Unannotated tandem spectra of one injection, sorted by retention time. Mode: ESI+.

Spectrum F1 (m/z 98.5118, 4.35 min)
strong (>30%): 96.0084 87.0042
medium (5-30%): 95.0104 90.9568 89.9525 86.0068
weak (<5%): 82.9961 97.0058

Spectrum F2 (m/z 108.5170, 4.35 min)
strong (>30%): 87.0039 96.0094
medium (5-30%): 95.0114 105.0149 86.0070 98.0130 99.9507
weak (<5%): 106.0162 88.0048 90.9446 107.0131 99.0106 94.9492 77.9983 97.0289 104.0157

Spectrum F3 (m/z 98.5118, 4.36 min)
strong (>30%): 96.0085 87.0043
medium (5-30%): 97.0086 77.9971 95.0115
weak (<5%): 88.0052

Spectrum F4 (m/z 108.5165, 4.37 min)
strong (>30%): 96.0082 87.0031
medium (5-30%): 95.0110 86.0051 77.9999 105.0144
weak (<5%): 97.0288 104.0145 90.9467 96.1196

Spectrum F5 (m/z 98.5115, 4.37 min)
strong (>30%): 96.0084 87.0026
medium (5-30%): 88.0025 86.0057 90.9480 78.0004
weak (<5%): 95.9708 96.9996 89.9338

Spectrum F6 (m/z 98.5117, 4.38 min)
strong (>30%): 87.0045 96.0093
medium (5-30%): 97.0117
weak (<5%): 90.9359

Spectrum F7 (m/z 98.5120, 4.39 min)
strong (>30%): 87.0038 96.0090
medium (5-30%): 78.0024 86.0057
weak (<5%): 90.9492

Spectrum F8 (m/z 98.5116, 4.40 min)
strong (>30%): 96.0086 87.0041
medium (5-30%): 88.0061 77.9985 90.9486
weak (<5%): 96.1047 79.0030 82.9943 86.0083 87.0715

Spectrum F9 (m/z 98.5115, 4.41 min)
strong (>30%): 96.0089 87.0034
medium (5-30%): 95.0115 97.0083 90.9492 86.0041
weak (<5%): 91.0583 88.9511 89.9602

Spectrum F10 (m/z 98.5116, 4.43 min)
strong (>30%): 96.0083 87.0036
medium (5-30%): 90.9475
weak (<5%): 86.9473 86.0055 88.0239 95.9870 95.9562

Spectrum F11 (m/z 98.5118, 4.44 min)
strong (>30%): 87.0037 96.0091
medium (5-30%): 78.0006 88.0022 95.0118 87.0998 87.0763 74.9399 86.0053 97.0092
weak (<5%): 82.9967 96.1024

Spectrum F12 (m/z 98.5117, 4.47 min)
strong (>30%): 96.0082 87.0042
medium (5-30%): 90.9466 95.0138
weak (<5%): 86.0058 96.0992

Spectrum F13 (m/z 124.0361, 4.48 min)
strong (>30%): 124.0343 113.9626
medium (5-30%): 115.9639 90.9487 99.9501 108.9550 116.9734 114.9544 107.9550 113.0328 113.9383 121.9601

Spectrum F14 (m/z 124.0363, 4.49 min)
strong (>30%): 124.0380
medium (5-30%): 113.9614 90.9479 108.9583 100.0318 119.0148 120.9714 90.9303 102.9547 99.9423 100.9555 122.0175
weak (<5%): 89.9405

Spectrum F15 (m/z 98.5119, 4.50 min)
strong (>30%): 96.0090 87.0034 97.0117
medium (5-30%): 88.0035
weak (<5%): 90.9449 95.0097 88.9453

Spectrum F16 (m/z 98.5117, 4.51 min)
strong (>30%): 96.0094 87.0042
medium (5-30%): 90.9493 97.0074
weak (<5%): 86.0058 86.9115 86.9573 88.0219 92.9444

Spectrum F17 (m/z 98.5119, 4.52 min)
strong (>30%): 87.0039 96.0096
medium (5-30%): 77.9996
weak (<5%): 95.0090 87.0386 89.9628 88.9544 90.9447

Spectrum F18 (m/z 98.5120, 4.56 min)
strong (>30%): 96.0092 87.0045
medium (5-30%): 97.0073 86.0079 82.9971 77.9994
weak (<5%): 88.0053

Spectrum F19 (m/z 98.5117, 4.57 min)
strong (>30%): 96.0089 87.0038
medium (5-30%): 95.0112 88.0031 86.0070
weak (<5%): 77.9975 90.9487 89.9602 88.0683

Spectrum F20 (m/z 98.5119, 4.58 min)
strong (>30%): 87.0038 96.0088
medium (5-30%): 78.0004 97.0098
weak (<5%): 95.0105 90.9468

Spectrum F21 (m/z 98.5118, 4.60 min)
strong (>30%): 87.0045 96.0090
medium (5-30%): 90.9499 88.0205 90.8834 85.9530 91.0878 88.0024
weak (<5%): 96.9378

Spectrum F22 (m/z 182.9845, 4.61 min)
strong (>30%): 159.9674
medium (5-30%): 113.9607 141.9573 171.0666 97.9692 131.9711 132.9647 143.9622 147.9665 160.9689 157.1405 85.0267 108.9566 145.9318 167.1376 167.9897 106.9435 119.9738 177.9777 180.0174 131.9500 135.0258 156.9691 159.9192 178.9725 114.9443 114.9880 123.1114

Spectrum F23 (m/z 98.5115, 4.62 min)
strong (>30%): 87.0026 96.0090
medium (5-30%): 86.0059 90.9469
weak (<5%): 74.9522

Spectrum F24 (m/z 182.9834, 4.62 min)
strong (>30%): 159.9654 131.9739 130.9659
medium (5-30%): 99.9496 159.9296 88.9323 102.9483 107.9481 158.9729 180.9601 133.9610 141.9458 148.9775 150.9781 163.0315 113.9632 140.0568 181.0134 177.0208 180.0456 124.9503 123.0801 78.9530 97.9675 119.9776 178.9994 116.9863 82.0269

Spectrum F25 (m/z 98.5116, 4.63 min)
strong (>30%): 96.0086 87.0037 97.0097
medium (5-30%): 86.0075
weak (<5%): 80.9377

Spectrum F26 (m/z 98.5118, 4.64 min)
strong (>30%): 96.0089 87.0047
medium (5-30%): 97.0104 86.0060
weak (<5%): 90.9462 77.9979 96.0808

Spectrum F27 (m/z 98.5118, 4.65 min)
strong (>30%): 87.0047 96.0094
medium (5-30%): 97.0085 86.0084 77.9997 87.1130
weak (<5%): 88.0230 88.9491 95.0093 90.9470

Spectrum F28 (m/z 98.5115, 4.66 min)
strong (>30%): 87.0031 96.0084
medium (5-30%): 97.0092 77.0021 84.0020 88.0061
weak (<5%): 77.9988 95.0104

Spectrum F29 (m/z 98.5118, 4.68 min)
strong (>30%): 96.0091 87.0044
medium (5-30%): 97.0100 77.9983
weak (<5%): 86.0074 88.0025 90.9460 81.9923

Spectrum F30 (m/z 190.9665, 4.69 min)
strong (>30%): 167.9530 168.9475 149.9399 107.9600 186.9608 131.9200 152.0651 165.0681
medium (5-30%): 90.9052 189.0505 105.9701 120.0771 171.0082 179.0735 125.9402 105.0672 105.9538 132.9680 185.9725 150.9342 173.9823 139.0504 174.9260

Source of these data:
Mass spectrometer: maXis
Method: reverse phase C18, ESI positive, maXis II
Run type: blank
Dataset: twin study
